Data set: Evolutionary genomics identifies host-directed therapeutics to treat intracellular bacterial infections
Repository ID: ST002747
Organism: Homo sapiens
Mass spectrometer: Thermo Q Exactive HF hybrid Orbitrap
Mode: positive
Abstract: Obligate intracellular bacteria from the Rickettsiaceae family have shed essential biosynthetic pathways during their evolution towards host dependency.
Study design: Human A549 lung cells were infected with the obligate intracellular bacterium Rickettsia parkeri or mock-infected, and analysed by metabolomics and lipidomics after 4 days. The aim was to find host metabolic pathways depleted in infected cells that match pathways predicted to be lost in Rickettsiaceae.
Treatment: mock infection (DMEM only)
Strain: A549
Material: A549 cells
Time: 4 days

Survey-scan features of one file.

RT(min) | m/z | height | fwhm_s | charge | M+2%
7.45 | 653.548 | 1.7e6 | 4 | 1 | -
7.45 | 652.588 | 1.4e6 | 8 | 1 | -
7.45 | 693.523 | 9.2e5 | 5 | 1 | -
7.46 | 648.593 | 4.7e6 | 5 | 1 | -
7.46 | 655.566 | 3.7e6 | 4 | 1 | 12
7.46 | 631.566 | 2.4e6 | 5 | 1 | 10
7.46 | 686.606 | 2.2e6 | 4 | 1 | -
7.46 | 656.596 | 1.8e6 | 4 | 1 | -
7.46 | 634.614 | 7.7e6 | 4 | 1 | 11
7.46 | 664.624 | 6.7e6 | 4 | 1 | -
7.46 | 820.664 | 2.6e6 | 3 | 1 | -
7.46 | 616.604 | 2.5e6 | 5 | 1 | 23
7.46 | 848.688 | 1.8e6 | 7 | 1 | -
7.46 | 660.591 | 1.4e6 | 3 | 1 | -
7.46 | 721.718 | 1.2e6 | 4 | 1 | -
7.46 | 772.658 | 1.2e6 | 7 | 1 | -
7.46 | 857.715 | 1.1e6 | 7 | - | -
7.46 | 692.666 | 9.1e5 | 4 | 1 | -
7.47 | 863.697 | 8.6e6 | 3 | 1 | 18
7.47 | 894.694 | 7.7e6 | 5 | 1 | -
7.47 | 798.682 | 7.3e6 | 5 | 1 | 17
7.47 | 803.702 | 5.9e6 | 4 | 1 | 18
7.47 | 920.711 | 5.1e6 | 4 | - | -
7.47 | 866.660 | 2.4e6 | 4 | 1 | -
7.47 | 608.598 | 1.4e6 | 5 | 1 | -
7.47 | 886.738 | 9.8e5 | 3 | - | -
7.48 | 827.703 | 4.7e6 | 5 | - | -
7.48 | 620.598 | 2.9e6 | 10 | 1 | -
7.48 | 814.631 | 1.5e6 | 10 | - | -
7.48 | 899.765 | 9.9e5 | 2 | - | -
7.48 | 780.671 | 8.3e5 | 4 | - | -
7.49 | 902.729 | 2.2e6 | 7 | 1 | -
7.49 | 789.618 | 8.3e5 | 6 | - | -
7.49 | 638.609 | 5.2e6 | 5 | 1 | -
7.49 | 922.717 | 1.2e6 | 5 | - | -
7.50 | 784.622 | 8.9e6 | 10 | 1 | -
7.50 | 1573.297 | 2.8e6 | 4 | 1 | 59
7.50 | 808.621 | 2.1e6 | 6 | 1 | -
7.51 | 838.633 | 1.4e6 | 5 | - | -
7.52 | 816.631 | 3.4e6 | 5 | - | -
7.52 | 900.667 | 2.8e6 | 6 | 1 | -
7.52 | 873.753 | 4.2e6 | 6 | - | -
7.52 | 817.021 | 3.9e6 | 5 | 1 | -
7.52 | 974.749 | 3.3e6 | 6 | 1 | 20
7.52 | 876.656 | 2.5e6 | 10 | - | -
7.52 | 902.807 | 9.4e5 | 5 | - | -
7.53 | 814.360 | 3.4e6 | 5 | 1 | 19
7.53 | 815.297 | 2.7e6 | 3 | 3 | -
7.53 | 1486.241 | 2.2e6 | 5 | 1 | -
7.53 | 822.244 | 1.6e6 | 4 | - | -
7.53 | 809.234 | 1.4e6 | 5 | - | -
7.53 | 816.299 | 1.4e6 | 3 | - | -
7.53 | 1246.033 | 1.2e6 | 6 | 1 | -
7.53 | 816.075 | 1.1e6 | 6 | 2 | -
7.53 | 875.761 | 1.1e6 | 3 | - | -
7.53 | 1234.037 | 1.1e6 | 5 | 2 | -
7.53 | 823.260 | 8.9e5 | 3 | - | -
7.54 | 818.663 | 8.9e6 | 6 | 1 | -
7.54 | 847.689 | 3.7e6 | 8 | - | -
7.54 | 816.127 | 3.4e6 | 3 | 1 | -
7.54 | 853.653 | 2.7e6 | 7 | 1 | -
7.55 | 1484.233 | 4.2e6 | 4 | 1 | -
7.55 | 816.106 | 2.9e6 | 3 | - | -
7.55 | 874.754 | 2.5e6 | 6 | - | -
7.56 | 301.791 | 3.3e6 | 3 | - | -
7.56 | 816.258 | 1.0e6 | 5 | 3 | -
7.56 | 1576.309 | 9.6e5 | 6 | - | -
7.57 | 692.611 | 1.3e6 | 6 | - | -
7.57 | 341.305 | 6.8e6 | 3 | 1 | -
7.57 | 760.620 | 5.5e6 | 10 | 1 | 17
7.57 | 928.748 | 3.5e6 | 5 | 1 | 21
7.57 | 363.290 | 2.5e6 | 3 | 1 | -
7.57 | 1392.210 | 1.3e6 | 2 | 1 | -
7.58 | 647.561 | 2.8e6 | 3 | 1 | -
7.58 | 814.671 | 2.2e6 | 8 | - | -
7.58 | 685.519 | 2.1e6 | 3 | - | -
7.58 | 918.692 | 2.1e6 | 3 | 1 | -
7.58 | 686.522 | 1.5e6 | 3 | - | -
7.58 | 954.764 | 1.1e6 | 3 | - | -
7.58 | 690.638 | 8.8e5 | 4 | - | -
7.59 | 920.711 | 1.1e7 | 5 | 1 | -
7.59 | 854.701 | 8.3e6 | 21 | 1 | 16
7.59 | 892.676 | 6.1e6 | 4 | 1 | -
7.59 | 634.614 | 3.8e6 | 5 | 1 | -
7.59 | 786.636 | 3.0e6 | 10 | 1 | -
7.59 | 790.668 | 2.2e6 | 6 | - | -
7.59 | 1224.069 | 1.9e6 | 3 | 1 | -
7.59 | 1210.824 | 1.0e6 | 12 | - | -
7.59 | 904.713 | 1.0e6 | 5 | - | -
7.59 | 1250.085 | 8.5e5 | 2 | 1 | -
7.59 | 646.613 | 6.8e6 | 5 | 1 | -
7.59 | 766.656 | 1.8e6 | 5 | 1 | -
7.59 | 946.724 | 1.4e6 | 8 | 1 | -
7.59 | 616.603 | 1.1e6 | 5 | - | -
7.60 | 537.523 | 8.9e6 | 3 | 1 | 6
7.60 | 548.504 | 4.0e6 | 10 | 1 | -
7.60 | 572.562 | 2.4e6 | 4 | 1 | -
7.60 | 1127.088 | 2.3e6 | 3 | 1 | -
7.60 | 716.618 | 2.0e6 | 5 | 1 | -
7.60 | 652.588 | 8.3e5 | 6 | - | -
